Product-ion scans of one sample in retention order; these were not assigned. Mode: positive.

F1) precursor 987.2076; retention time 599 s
strong (>30%): 987.2125
medium (5-30%): 87.0419 117.0878 175.1357 233.1782 505.3354 621.4236 679.4573 737.4969 738.5184 902.0901 911.6663 943.4532 965.6564 966.1694 970.6824 984.7287 985.2346

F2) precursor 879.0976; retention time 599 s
strong (>30%): 876.1255 876.6316 877.1195 879.0973
medium (5-30%): 293.1974 337.1071 409.2633 496.3251 544.9559 612.9090 641.4604 670.4664 855.5927 874.6304 875.1175 875.5806 875.6250 877.2946

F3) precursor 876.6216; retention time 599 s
strong (>30%): 873.0871 873.5926 874.1103 874.6049 876.6171
medium (5-30%): 99.0773 117.0915 157.1211 380.2471 438.2839 447.2935 496.3244 679.4604 856.0991 857.1044 872.5602 873.3030 874.0217

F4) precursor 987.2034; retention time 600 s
strong (>30%): 987.2003
medium (5-30%): 87.0426 99.0815 157.1254 175.1324 233.1730 331.2061 447.2951 563.3826 679.4672 795.5563 853.5963 966.1647 978.7073 983.7015 984.2106 984.7114 985.2340

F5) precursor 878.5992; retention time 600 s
strong (>30%): 878.5950
medium (5-30%): 99.0790 117.0899 157.1184 337.1064 353.2349 467.8081 487.3157 554.3704 670.9764 855.5826 856.6163 874.1007 874.6016 875.1055 875.6010 876.1226 876.6204

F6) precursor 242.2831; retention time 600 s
strong (>30%): 242.2856
medium (5-30%): 107.9681
weak (<5%): 90.9734 134.9593 182.2196 225.0678

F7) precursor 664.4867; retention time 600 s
strong (>30%): 81.0291 99.0787 117.0893 175.1352 186.1244 215.1482 244.1622 247.8261 267.1772 273.1881 305.8722 306.2074 389.2520 409.2595 447.2952 467.3014 467.8032 505.3337

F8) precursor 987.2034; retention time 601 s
strong (>30%): 987.2078
medium (5-30%): 87.0427 117.0904 313.1991 389.2519 505.3297 563.3731 621.4160 667.4661 737.5165 795.5508 853.5934 965.6699 966.1474 983.6936 984.2155 984.7084 985.2339

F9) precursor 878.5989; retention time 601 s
strong (>30%): 878.6024
medium (5-30%): 157.1222 233.1732 554.3770 641.4491 661.4493 842.3082 855.5814 856.1097 874.1063 874.6069 875.8531 876.0610 876.1256 876.6267
weak (<5%): 81.0300 371.2386 389.2472

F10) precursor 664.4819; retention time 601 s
strong (>30%): 87.0436 99.0795 117.0901 175.1315 186.1240 200.1195 247.8331 267.1797 273.1807 331.2095 389.2494 409.2689 447.2929 467.3124 496.3244 505.3273 525.3541 525.8619

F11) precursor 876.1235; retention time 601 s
strong (>30%): 872.5760 873.0792 873.5986 874.1083 874.6066
medium (5-30%): 99.0789 101.0921 157.0990 175.1363 305.8724 409.7744 505.3400 594.2829 641.4319 855.6036 856.0905 872.9771 876.1183

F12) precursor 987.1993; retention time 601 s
strong (>30%): 987.2026
medium (5-30%): 87.0415 117.0889 175.1294 186.1262 371.2297 389.2529 563.3840 621.4247 795.5352 853.5915 965.6717 966.1680 969.6688 983.7127 984.2225 984.7222 985.2332

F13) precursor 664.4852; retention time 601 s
strong (>30%): 81.0297 87.0419 117.0893 175.1299 186.1242 215.1438 244.1667 247.8271 267.1779 305.8718 389.2523 438.2899 447.2956 496.8299 505.3302 563.3757 621.4166 661.4523

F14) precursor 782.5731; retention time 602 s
strong (>30%): 81.0291 87.0420 117.0905 186.1265 313.1973 351.2306 389.2480 409.2635 409.7742 447.3037 467.3019 496.8238 505.3424 554.3713 679.4577 780.2253 780.5135 780.5701

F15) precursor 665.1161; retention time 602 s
strong (>30%): 81.0299 99.0794 115.0738 117.0891 175.1310 186.1226 215.1425 233.1740 244.1672 247.8296 267.1748 273.1786 389.2502 447.2999 467.8105 563.3711 621.4232 663.4596

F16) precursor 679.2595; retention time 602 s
strong (>30%): 337.1032 365.1344
medium (5-30%): 338.1026 366.1352 677.4097 677.4783
weak (<5%): 81.0324 142.9378 337.0545 365.0072 367.1396 552.3159 574.8827 631.3954 675.4548 676.1099 676.4438 677.3590

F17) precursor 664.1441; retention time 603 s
strong (>30%): 87.0429 99.0791 117.0898 175.1319 186.1211 244.1636 247.8316 302.2087 305.8719 325.2180 331.2217 389.2518 409.2615 447.2946 505.3372 563.3726 621.4241 661.4578

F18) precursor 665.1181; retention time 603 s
strong (>30%): 81.0303 87.0420 99.0799 101.0948 117.0891 157.1209 175.1301 186.1237 215.1437 247.8294 267.1747 273.1898 305.8727 325.2168 389.2488 621.4197 663.4565 665.1238

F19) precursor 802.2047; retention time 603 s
strong (>30%): 800.5533 802.2068
medium (5-30%): 87.0395 101.0695 117.0884 369.6626 387.2328 697.3190 743.8684 783.8978 784.2137 798.2238 798.5451 798.9031 799.4969 799.5714 799.8121 800.0082

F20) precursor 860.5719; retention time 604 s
strong (>30%): 101.0937 177.1127 582.3752 667.7958 841.5964 857.2753 857.6125 857.9752 858.0986 858.5963 858.8404 858.9305
medium (5-30%): 87.0409 365.1365 831.1033 844.9087 857.8342 859.0568

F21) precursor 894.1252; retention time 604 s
strong (>30%): 894.1177
medium (5-30%): 87.0448 199.8326 233.1751 295.8705 337.0947 641.4379 840.2800 841.5815 841.9261 842.2491 842.9095 883.1254 890.3790 891.1290 891.2653 891.6406 892.1472

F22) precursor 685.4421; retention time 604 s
strong (>30%): 685.4326
medium (5-30%): 99.0789 132.9831 233.1710 272.9411 337.1073 346.7428 366.1348 381.8763 585.3939 648.1790 667.4472 667.7902 681.7737 682.4302 682.9920 683.4700 683.9238

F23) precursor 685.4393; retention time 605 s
strong (>30%): 685.4349
medium (5-30%): 186.1270 215.1359 265.8589 285.8611 365.1357 367.1420 429.2888 525.8408 623.1434 667.4484 667.7888 682.0977 682.1540 683.6241
weak (<5%): 366.1387 647.3916 682.5618

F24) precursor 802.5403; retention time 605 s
strong (>30%): 800.8915 802.5389
medium (5-30%): 87.0423 159.1481 175.1328 305.8769 374.2493 437.2884 457.2895 458.2878 617.4225 783.5342 783.8886 798.9108 799.2444 799.6987 799.9106 800.5350

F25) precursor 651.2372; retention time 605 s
strong (>30%): 337.1040
medium (5-30%): 338.1054 648.0989 648.4443 648.7828
weak (<5%): 117.0891 339.1079 647.4277 649.1268 649.4116 649.4672

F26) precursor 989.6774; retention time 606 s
strong (>30%): 989.6870
medium (5-30%): 986.1854 986.6856 987.1941 987.7107
weak (<5%): 87.0421 447.2924 545.3641 563.3804 621.4277 679.4584 680.4720 737.5025 795.5255 853.5881 965.6559 966.1672 966.6581

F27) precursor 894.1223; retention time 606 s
strong (>30%): 894.1211
medium (5-30%): 87.0419 115.0729 117.0912 175.1321 293.2027 337.1056 409.7666 445.2872 679.4578 841.5605 841.9165 842.2514 890.6001 891.1365 891.6340 891.6849 892.1517

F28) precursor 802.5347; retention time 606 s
strong (>30%): 800.8915 802.5456
medium (5-30%): 81.0278 87.0426 175.1285 186.1224 197.1162 233.1680 315.2068 411.6797 417.2441 712.1954 783.5571 799.2376 799.5179 799.5634 800.0359 800.5486

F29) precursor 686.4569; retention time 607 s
strong (>30%): 115.0741 175.1293 186.1246 267.1770 270.7119 286.8595 331.2091 371.2297 447.2940 467.3075 505.3436 667.4572 667.7877 668.4631 683.4170 683.4977 683.9307 684.4728

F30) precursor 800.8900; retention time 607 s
strong (>30%): 81.0305 87.0441 117.0929 141.0952 157.1248 233.1830 255.1606 461.8178 733.5054 737.4650 779.2944 795.1265 798.0483 798.5866 798.9115 799.2319 800.8817
medium (5-30%): 247.8456

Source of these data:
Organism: Homo sapiens
MS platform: maXis
Material: feces
Data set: Danone fermentation study
Tags: fecal, fermentation, fermented foods
